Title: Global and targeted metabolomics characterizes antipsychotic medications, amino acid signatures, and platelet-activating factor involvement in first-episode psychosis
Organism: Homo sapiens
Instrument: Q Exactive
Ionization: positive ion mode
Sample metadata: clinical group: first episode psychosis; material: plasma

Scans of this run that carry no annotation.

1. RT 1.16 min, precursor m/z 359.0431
57.8987 <1> 62.9819 <18> 96.9216 <16> 114.8927 <2> 132.0030 <9> 134.0191 <2> 146.0185 <3> 199.9905 <9> 201.1945 <2> 204.0248 <6> 232.8970 <2> 255.0330 <2> 269.0488 <25> 301.0373 <6> 359.0434 <100>

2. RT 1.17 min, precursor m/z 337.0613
62.9819 <8> 80.9477 <15> 82.9448 <7> 83.0744 <2> 91.0743 <2> 91.9263 <2> 132.0033 <16> 146.0182 <3> 175.0450 <4> 178.0097 <2> 194.8537 <2> 203.0766 <3> 204.0244 <7> 228.8698 <2> 279.0567 <4> 280.0930 <3> 337.0616 <100>

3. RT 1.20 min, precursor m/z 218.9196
80.9479 <6> 82.9448 <100> 90.9765 <26>

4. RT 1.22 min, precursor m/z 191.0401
52.9428 <2> 62.9819 <14> 95.9965 <2> 106.0084 <2> 131.9333 <2> 134.0188 <4> 173.0300 <12> 191.0403 <100>

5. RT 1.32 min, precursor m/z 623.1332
56.9650 <100> 72.9596 <5> 142.0174 <4> 287.0555 <6> 305.0651 <4> 331.0445 <53> 332.0483 <3> 349.0551 <4> 623.1333 <13>

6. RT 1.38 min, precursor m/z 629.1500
62.9820 <3> 132.0030 <3> 315.0812 <17> 337.0615 <100> 337.0951 <4> 338.0645 <4> 629.1489 <15>

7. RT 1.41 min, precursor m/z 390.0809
56.9651 <100> 149.0223 <3> 225.0542 <5> 243.0648 <11> 287.0558 <4> 331.0446 <43>

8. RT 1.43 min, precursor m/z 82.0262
55.0546 <3> 56.9650 <100> 58.9980 <5> 60.9579 <15> 77.0083 <11>

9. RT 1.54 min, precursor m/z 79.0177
56.9651 <100> 61.0107 <3> 63.9979 <21> 79.0211 <18>

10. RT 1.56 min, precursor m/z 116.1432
53.0025 <4> 55.0546 <3> 56.9650 <17> 57.0702 <3> 70.0651 <100> 71.0685 <4> 93.0366 <3> 116.1432 <18>

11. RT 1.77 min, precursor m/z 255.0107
50.0154 <3> 51.0233 <7> 53.0389 <3> 55.9345 <4> 56.9650 <100> 73.9914 <6> 95.0489 <4> 104.0173 <4> 231.9947 <27> 250.0054 <25> 250.0285 <4> 251.0073 <4>

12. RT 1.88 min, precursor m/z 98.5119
55.9347 <36> 56.9651 <100> 72.9372 <30>

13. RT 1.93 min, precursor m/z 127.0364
55.0546 <18> 56.9651 <100> 64.8966 <4> 71.9519 <9> 79.0208 <4> 84.9597 <61> 90.0201 <5> 93.0367 <40> 102.9702 <19> 120.9810 <6>

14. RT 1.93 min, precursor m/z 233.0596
56.9650 <18> 78.9971 <12> 97.0076 <70> 123.0232 <100> 139.0178 <9> 147.0231 <11> 165.0336 <44> 191.0495 <19> 207.0437 <4> 233.0598 <8>

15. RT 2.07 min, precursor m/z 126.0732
56.9651 <100> 71.9519 <10> 84.9597 <60> 93.0366 <10> 102.9702 <23> 120.9808 <12>

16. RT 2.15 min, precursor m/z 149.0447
56.9651 <27> 62.9901 <18> 65.0387 <25> 73.0468 <19> 79.0210 <66> 81.0002 <100> 91.0572 <92> 93.0365 <84> 96.9949 <13> 97.0076 <69> 149.0448 <30>

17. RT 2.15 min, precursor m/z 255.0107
51.0232 <4> 56.9651 <100> 73.9915 <4> 230.9925 <11> 231.9947 <24> 250.0060 <30>

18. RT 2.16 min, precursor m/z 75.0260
53.9279 <13> 54.4211 <15> 56.0498 <15> 56.9650 <100> 62.9898 <23> 68.7052 <14> 75.0259 <23>

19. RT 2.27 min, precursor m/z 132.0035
53.0026 <3> 55.9347 <17> 56.9650 <10> 69.0701 <3> 72.9371 <9> 86.0963 <100> 90.9476 <9> 97.0076 <17> 99.0032 <8> 122.0194 <11>

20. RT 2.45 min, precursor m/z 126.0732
56.9651 <100> 71.9519 <12> 84.9596 <63> 93.0366 <12> 102.9701 <23> 120.9808 <13>

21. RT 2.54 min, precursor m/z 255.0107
50.0155 <4> 51.0233 <7> 56.9651 <100> 57.0702 <3> 73.9914 <6> 74.9753 <5> 95.0492 <5> 214.0898 <3> 231.9951 <35> 232.9980 <4> 250.0055 <41> 251.0082 <4> 255.0108 <4>

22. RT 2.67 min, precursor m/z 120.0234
56.9650 <28> 78.9971 <7> 91.9219 <6> 97.0076 <100> 120.0236 <34>

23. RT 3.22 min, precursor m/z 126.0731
56.9651 <100> 71.9519 <10> 84.9596 <68> 93.0366 <15> 102.9701 <24> 120.9807 <15>

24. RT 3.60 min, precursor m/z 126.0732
56.9651 <100> 71.9518 <11> 84.9597 <68> 93.0366 <21> 102.9702 <23> 120.9807 <14>

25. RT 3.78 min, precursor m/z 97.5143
55.9347 <42> 56.9651 <100> 70.9417 <3> 72.9371 <35> 90.9476 <16>

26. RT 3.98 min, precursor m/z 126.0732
56.9651 <100> 71.9519 <11> 84.9597 <66> 93.0366 <20> 102.9702 <26> 120.9808 <13>

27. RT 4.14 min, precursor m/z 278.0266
56.9651 <100> 80.0348 <6> 81.0843 <5> 169.2150 <7> 231.9944 <25> 236.0713 <11> 250.0058 <28>

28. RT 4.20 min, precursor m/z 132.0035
55.9347 <50> 56.9653 <11> 72.9371 <67> 86.0965 <27> 88.0214 <9> 90.9033 <11> 90.9478 <49> 97.0076 <100> 99.0033 <33> 108.9585 <8> 113.9636 <11> 122.0192 <51>

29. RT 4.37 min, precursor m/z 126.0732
56.9651 <100> 71.9519 <10> 75.0261 <3> 79.0211 <3> 84.9596 <63> 93.0366 <21> 102.9702 <20> 120.9807 <11>

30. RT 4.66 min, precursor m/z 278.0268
56.9651 <100> 60.0611 <4> 80.0132 <5> 84.9561 <4> 184.2179 <5> 231.9947 <36> 236.0711 <6> 250.0060 <46>

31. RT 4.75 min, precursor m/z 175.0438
55.9347 <24> 56.9651 <100> 57.0702 <9> 74.9754 <5> 91.9256 <4> 97.0075 <25> 125.0029 <10> 155.0469 <4>

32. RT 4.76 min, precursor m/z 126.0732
56.9651 <100> 71.9519 <11> 75.0261 <4> 79.0210 <4> 84.9597 <74> 93.0367 <27> 102.9702 <22> 120.9809 <11>

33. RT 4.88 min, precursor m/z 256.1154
50.0155 <5> 51.0232 <24> 53.0393 <5> 56.9651 <100> 158.0266 <8> 220.9671 <6> 231.9944 <13> 250.0058 <24> 256.1153 <62>

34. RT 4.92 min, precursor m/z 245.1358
56.9651 <10> 85.0286 <12> 94.8681 <6> 99.9330 <6> 245.1356 <100>

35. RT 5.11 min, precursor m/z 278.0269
50.9069 <3> 52.9731 <4> 56.9651 <100> 73.9915 <5> 119.1084 <4> 231.9950 <39> 236.0718 <8> 250.0058 <46> 255.0128 <5>

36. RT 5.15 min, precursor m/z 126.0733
56.9651 <100> 71.9519 <12> 75.0262 <6> 79.0210 <3> 84.9597 <66> 93.0366 <37> 102.9702 <23> 120.9808 <11>

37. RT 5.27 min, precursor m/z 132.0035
55.9347 <66> 56.9651 <52> 58.0734 <9> 59.9306 <9> 62.9292 <8> 72.9372 <86> 78.9971 <7> 86.0964 <40> 88.0216 <9> 90.9477 <61> 91.1161 <7> 97.0076 <100> 99.0033 <58> 108.9580 <11> 113.9636 <10> 122.0195 <72> 125.9613 <10>

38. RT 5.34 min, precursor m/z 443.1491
74.9490 <6> 322.9110 <8> 385.1451 <15> 443.1498 <100>

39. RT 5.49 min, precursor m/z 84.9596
56.9651 <100> 59.2088 <4> 71.9520 <4> 84.9596 <22>

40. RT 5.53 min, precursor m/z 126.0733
56.9651 <100> 71.9519 <10> 75.0260 <7> 79.0210 <5> 84.9596 <69> 93.0366 <38> 102.9702 <22> 120.9808 <13> 126.0733 <3>
